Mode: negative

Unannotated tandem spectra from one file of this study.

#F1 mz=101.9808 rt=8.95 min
61.9879 100
99.9257 25

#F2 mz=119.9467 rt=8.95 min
61.9879 100

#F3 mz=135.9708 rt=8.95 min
80.9650 13
135.9710 100

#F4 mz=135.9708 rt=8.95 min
80.9650 13
135.9710 100

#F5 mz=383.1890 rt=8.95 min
84.9905 18
101.9808 44
102.9568 24
104.9538 8
108.0066 16
112.9856 100
119.9467 13
121.9438 4
124.0014 12
124.9966 18
129.9756 43
135.9708 11
248.9601 13
316.9472 8
355.1579 36
356.1602 8
381.1733 10
383.1890 31

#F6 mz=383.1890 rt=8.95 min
99.9258 19
115.9207 12
116.9286 30
383.1895 100

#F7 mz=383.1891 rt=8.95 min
99.9257 20
115.9205 12
116.9284 31
383.1896 100

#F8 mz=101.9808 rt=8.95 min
61.9879 100
99.9257 70

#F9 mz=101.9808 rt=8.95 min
61.9879 100
99.9256 29

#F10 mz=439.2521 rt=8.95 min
99.9258 19
115.9208 11
116.9286 28
439.2527 100

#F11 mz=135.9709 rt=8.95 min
84.9905 45
101.9809 100
102.9569 49
104.9538 17
108.0067 45
119.9469 23
124.0015 32
124.9968 42
129.9757 96
135.9709 34

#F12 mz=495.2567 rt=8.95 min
115.9208 9
116.9286 100
495.2563 20

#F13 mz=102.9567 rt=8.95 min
101.9238 100

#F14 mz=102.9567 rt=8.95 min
101.9240 100

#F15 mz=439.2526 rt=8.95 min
99.9260 20
115.9209 12
116.9287 29
439.2530 100

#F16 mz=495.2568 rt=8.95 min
115.9206 9
116.9284 100
495.2566 20

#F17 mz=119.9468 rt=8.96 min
61.9879 100

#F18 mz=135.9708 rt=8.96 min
80.9650 13
135.9711 100

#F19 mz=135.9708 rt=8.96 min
80.9650 14
135.9708 100

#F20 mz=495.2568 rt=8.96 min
115.9208 9
116.9285 100
495.2563 22

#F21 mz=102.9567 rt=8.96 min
84.9905 69
102.9568 100

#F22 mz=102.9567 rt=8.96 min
101.9240 100

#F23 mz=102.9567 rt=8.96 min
74.9616 100

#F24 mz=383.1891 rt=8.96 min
99.9258 18
115.9207 11
116.9285 30
383.1896 100

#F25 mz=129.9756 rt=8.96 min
61.9879 100

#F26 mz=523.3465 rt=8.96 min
99.9259 20
115.9208 12
116.9287 26
523.3474 100

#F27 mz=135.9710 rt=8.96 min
80.9651 12
135.9713 100

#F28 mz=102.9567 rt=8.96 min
74.9616 100

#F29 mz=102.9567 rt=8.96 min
101.9240 100

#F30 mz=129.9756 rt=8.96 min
84.9905 42
101.9808 100
102.9567 55
104.9538 18
108.0066 39
119.9467 29
121.9439 10
124.0014 26
124.9967 39
129.9756 100

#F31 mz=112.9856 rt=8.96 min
68.9954 100
112.9856 5

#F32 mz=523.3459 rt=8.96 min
99.9258 19
115.9208 12
116.9287 25
523.3468 100

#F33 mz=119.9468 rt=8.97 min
61.9879 100

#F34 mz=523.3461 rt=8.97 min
437.2575 5
439.2523 100
440.2545 34
441.2564 6
523.3461 31

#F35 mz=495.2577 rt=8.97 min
115.9209 9
116.9286 100
495.2571 21

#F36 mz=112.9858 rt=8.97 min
68.9955 100
112.9859 5

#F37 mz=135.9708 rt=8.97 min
80.9649 13
135.9711 100

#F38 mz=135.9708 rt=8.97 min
80.9650 13
135.9711 100

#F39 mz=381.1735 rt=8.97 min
97.9312 2
99.9257 16
114.9339 4
115.9206 11
116.9285 25
381.1730 100

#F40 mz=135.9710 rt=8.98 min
80.9652 12
135.9712 100

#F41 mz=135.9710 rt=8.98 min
80.9652 12
135.9712 100

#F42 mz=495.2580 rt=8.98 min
115.9209 9
116.9287 100
495.2576 21

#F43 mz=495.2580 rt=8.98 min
99.9259 6
115.9208 11
116.9287 100
495.2546 46

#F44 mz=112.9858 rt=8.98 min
84.9906 14
102.9570 17
104.9541 5
108.0068 15
112.9858 100

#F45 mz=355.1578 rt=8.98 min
99.9258 17
115.9208 11
116.9286 30
355.1582 100

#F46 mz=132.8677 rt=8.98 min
132.8677 100

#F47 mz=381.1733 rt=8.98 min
97.9312 2
99.9257 16
114.9339 4
115.9206 10
116.9285 24
381.1731 100

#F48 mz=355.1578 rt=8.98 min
84.9905 40
101.9808 100
102.9568 54
104.9538 19
108.0066 37
119.9467 29
121.9438 10
124.0014 28
124.9966 42
129.9756 99
135.9708 24
248.9601 30
316.9472 19
353.1422 8
355.1579 83

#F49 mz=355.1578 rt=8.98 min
99.9257 18
115.9207 11
116.9285 31
343.1581 1
355.1582 100

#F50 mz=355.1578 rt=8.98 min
99.9257 17
115.9207 11
116.9285 31
355.1583 100

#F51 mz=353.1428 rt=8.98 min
101.9809 100
124.0016 31
124.9968 47
135.9710 34
353.1428 19

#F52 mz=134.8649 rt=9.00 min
132.8677 100
134.8650 72

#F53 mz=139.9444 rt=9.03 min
139.9444 100

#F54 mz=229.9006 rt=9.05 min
229.9006 100

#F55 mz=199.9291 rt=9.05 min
115.9209 100
199.9293 8

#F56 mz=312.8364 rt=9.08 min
312.8365 100

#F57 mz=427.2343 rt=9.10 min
99.9259 3
115.9209 6
173.9449 5
174.9527 5
176.8956 4
177.9035 5
342.9803 8
412.2106 3
427.2349 100

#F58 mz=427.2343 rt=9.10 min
99.9259 3
115.9209 6
173.9449 4
174.9527 6
176.8956 4
177.9036 5
342.9801 8
412.2113 3
427.2350 100

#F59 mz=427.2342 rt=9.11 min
427.2344 100

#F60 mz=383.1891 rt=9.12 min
99.9258 16
115.9207 10
116.9285 26
383.1893 100
